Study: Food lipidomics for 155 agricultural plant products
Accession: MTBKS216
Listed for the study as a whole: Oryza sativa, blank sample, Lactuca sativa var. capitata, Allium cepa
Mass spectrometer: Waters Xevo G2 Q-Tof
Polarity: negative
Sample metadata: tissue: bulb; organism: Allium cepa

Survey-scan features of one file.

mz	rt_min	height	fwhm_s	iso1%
162.8394	0.16	4.6e2	4	-
174.9596	0.16	2.5e2	2	-
130.0389	0.16	2.3e2	1	-
144.8803	0.16	2.7e2	4	-
276.7422	0.17	4.2e2	2	-
182.9189	0.17	2.4e2	3	-
199.8086	0.19	5.1e2	4	-
123.0567	0.19	2.4e2	2	-
136.8652	0.19	3.8e2	1	-
206.9724	0.19	3.2e2	2	-
174.9548	0.19	2.8e2	3	-
255.8281	0.19	2.6e2	2	-
197.8085	0.19	5.2e2	3	-
125.8697	0.19	2.8e2	1	-
263.8885	0.19	2.7e2	2	-
142.8854	0.19	2.6e2	2	-
106.0421	0.19	2.4e2	10	-
257.8156	0.19	2.0e2	1	-
137.0137	0.20	2.8e2	1	-
141.8693	0.21	2.0e2	2	-
320.7186	0.21	4.7e2	2	-
144.8815	0.21	4.1e2	1	-
318.7135	0.21	3.2e2	2	-
178.9787	0.22	4.0e2	8	-
100.9319	0.27	6.6e2	9	-
688.1381	0.27	2.2e2	8	-
334.9792	0.30	2.5e2	5	-
129.0378	0.34	5.0e2	8	-
661.1133	0.34	3.4e2	8	-
115.0057	0.35	2.2e2	9	-
173.8473	0.35	2.1e2	4	-
216.8853	0.37	4.4e2	3	-
562.9992	0.37	2.9e2	4	-
120.9803	0.39	5.0e2	3	-
160.8417	0.39	5.0e2	3	-
413.0031	0.39	2.8e2	2	-
331.0347	0.39	5.3e2	4	-
142.9298	0.39	2.0e2	3	-
249.0053	0.40	3.7e2	7	-
322.9860	0.40	3.6e2	3	-
563.0141	0.40	3.0e2	3	-
132.8684	0.41	5.5e2	2	-
136.9099	0.41	4.0e2	2	-
318.9568	0.41	3.3e2	3	-
336.8593	0.41	5.9e2	2	-
162.9846	0.41	4.4e2	1	-
299.0023	0.41	4.3e2	1	-
372.9714	0.41	1.9e2	2	-
385.0648	0.42	4.6e2	2	-
134.9902	0.42	3.7e2	2	-
129.0409	0.42	3.6e2	2	-
144.9333	0.42	2.1e2	3	-
260.9302	0.42	2.0e2	3	-
218.9548	0.42	1.9e2	2	-
304.8849	0.42	5.3e2	3	-
272.9790	0.43	2.7e2	2	-
429.0956	0.43	1.8e2	3	-
136.8626	0.43	2.5e2	3	-
301.0352	0.44	4.4e2	2	-
187.8673	0.44	3.1e2	3	-
120.9760	0.45	2.2e2	3	-
163.0082	0.45	5.1e2	4	-
128.0262	0.45	3.4e2	5	-
187.8620	0.45	3.2e2	4	-
134.9866	0.45	2.4e2	4	-
252.9989	0.46	3.7e2	3	-
125.8770	0.46	5.3e2	2	-
385.0602	0.46	2.6e2	3	-
162.8386	0.47	4.3e2	3	-
253.1457	0.47	2.0e2	1	-
464.0838	0.47	6.2e2	2	25
162.0127	0.47	5.9e2	3	-
182.9199	0.47	3.7e2	2	-
143.8677	0.48	4.3e2	2	-
429.0992	0.48	2.3e2	2	-
304.8814	0.48	4.4e2	4	-
526.0805	0.49	4.7e2	1	-
385.0649	0.49	3.6e2	1	-
176.8434	0.49	6.3e2	2	-
299.0017	0.49	4.5e2	2	-
142.8811	0.49	2.7e2	2	-
261.8922	0.49	2.5e2	2	-
182.9533	0.50	2.4e2	3	-
180.9790	0.50	2.0e2	1	-
100.9316	0.51	6.8e2	1	-
132.8700	0.51	5.7e2	1	-
142.8845	0.52	3.0e2	1	-
141.8726	0.52	2.6e2	4	-
295.0460	0.53	2.3e2	2	-
477.1038	0.54	5.2e2	2	-
257.8190	0.54	4.2e2	5	-
178.9761	0.54	3.6e2	3	-
182.9569	0.54	2.1e2	2	-
464.0910	0.54	4.2e2	2	-
137.0082	0.54	2.5e2	3	-
199.8069	0.54	2.1e2	3	-
392.9833	0.54	2.1e2	2	-
341.0461	0.55	2.7e2	2	-
429.0944	0.55	2.7e2	1	-
189.8551	0.55	2.5e2	1	-
182.8399	0.55	2.2e2	4	-
160.8394	0.55	3.4e2	1	-
299.0082	0.55	2.6e2	2	-
239.0648	0.55	4.4e2	1	-
298.9918	0.55	2.3e2	2	-
136.8649	0.56	3.4e2	2	-
669.4604	0.56	2.8e2	2	-
261.8929	0.57	4.3e2	8	-
322.7082	0.58	3.4e2	3	-
199.8029	0.58	3.2e2	5	-
141.8684	0.58	2.2e2	7	-
184.9483	0.58	2.9e2	3	-
174.9529	0.59	2.0e2	3	-
122.0365	0.59	2.0e2	1	-
341.0465	0.60	3.6e2	2	-
180.9254	0.60	2.5e2	2	-
210.9490	0.61	6.9e2	3	-
144.8822	0.61	3.1e2	3	-
107.0242	0.61	2.5e2	2	-
260.9291	0.61	2.0e2	2	-
391.0311	0.61	3.7e2	2	-
100.9343	0.61	3.5e2	2	-
123.0560	0.61	2.0e2	3	-
142.8837	0.61	1.9e2	2	-
146.9408	0.62	2.8e2	3	-
106.0424	0.63	2.6e2	4	-
256.9629	0.63	6.8e2	2	-
257.8204	0.63	4.4e2	4	-
255.8219	0.64	4.7e2	7	-
162.8392	0.65	5.0e2	6	-
187.8620	0.65	4.7e2	2	-
320.7200	0.65	2.2e2	2	-
100.9315	0.65	1.9e2	3	-
189.8596	0.65	2.8e2	1	-
199.8086	0.65	2.7e2	2	-
263.8955	0.66	2.2e2	3	-
127.8728	0.67	3.0e2	2	-
132.8670	0.67	3.8e2	2	-
206.9714	0.67	3.7e2	5	-
187.8649	0.67	3.2e2	1	-
223.8417	0.67	3.2e2	2	-
298.9969	0.68	3.7e2	2	-
322.7123	0.68	3.0e2	3	-
257.8194	0.69	2.9e2	2	-
144.8814	0.69	2.4e2	3	-
100.9347	0.70	6.7e2	2	-
261.8913	0.70	3.5e2	3	-
305.9406	0.70	2.0e2	2	-
160.8428	0.70	5.6e2	3	-
255.8269	0.70	5.0e2	2	-
297.8693	0.70	2.1e2	2	-
134.8674	0.71	4.3e2	3	-
324.7128	0.71	4.2e2	2	-
320.7165	0.72	3.4e2	2	-
136.8634	0.72	2.7e2	3	-
252.9993	0.72	2.4e2	2	-
223.8422	0.73	2.8e2	2	-
341.0506	0.73	2.5e2	3	-
141.8699	0.73	1.9e2	2	-
132.8663	0.73	2.3e2	1	-
164.8371	0.74	2.2e2	5	-
180.9246	0.75	4.0e2	3	-
199.8073	0.75	3.6e2	4	-
252.9942	0.75	3.2e2	3	-
197.8095	0.75	6.3e2	5	-
187.8603	0.75	6.1e2	1	-
109.0431	0.75	5.9e2	2	-
136.8645	0.76	3.9e2	2	-
299.0044	0.76	1.9e2	3	-
206.9699	0.76	4.4e2	4	-
257.8175	0.77	4.7e2	5	-
669.4481	0.77	3.4e2	4	-
463.0951	0.77	6.8e2	3	-
671.4680	0.77	2.5e2	2	-
174.9570	0.77	2.1e2	2	-
305.9350	0.78	2.6e2	3	-
293.1768	0.79	2.8e2	3	-
261.8927	0.80	5.3e2	4	-
100.9375	0.80	3.8e2	3	-
141.8696	0.80	3.1e2	4	-
127.8727	0.80	2.3e2	1	-
199.8010	0.80	3.2e2	3	-
132.8677	0.80	2.6e2	2	-
263.8897	0.80	3.2e2	1	-
189.8557	0.80	2.6e2	2	-
322.7177	0.80	2.4e2	2	-
341.0564	0.81	3.8e2	3	-
174.9599	0.81	3.4e2	2	-
320.7174	0.81	3.6e2	3	-
206.9731	0.82	4.2e2	1	-
161.0119	0.82	1.9e2	3	-
180.9274	0.82	1.9e2	4	-
669.4393	0.83	6.9e2	2	-
162.8390	0.83	4.0e2	5	-
187.8673	0.84	4.1e2	2	-
195.8133	0.84	3.3e2	1	-
182.9591	0.84	2.4e2	2	-
693.4437	0.84	1.8e2	2	-
100.9333	0.85	5.2e2	2	-
301.0311	0.85	4.7e2	3	-
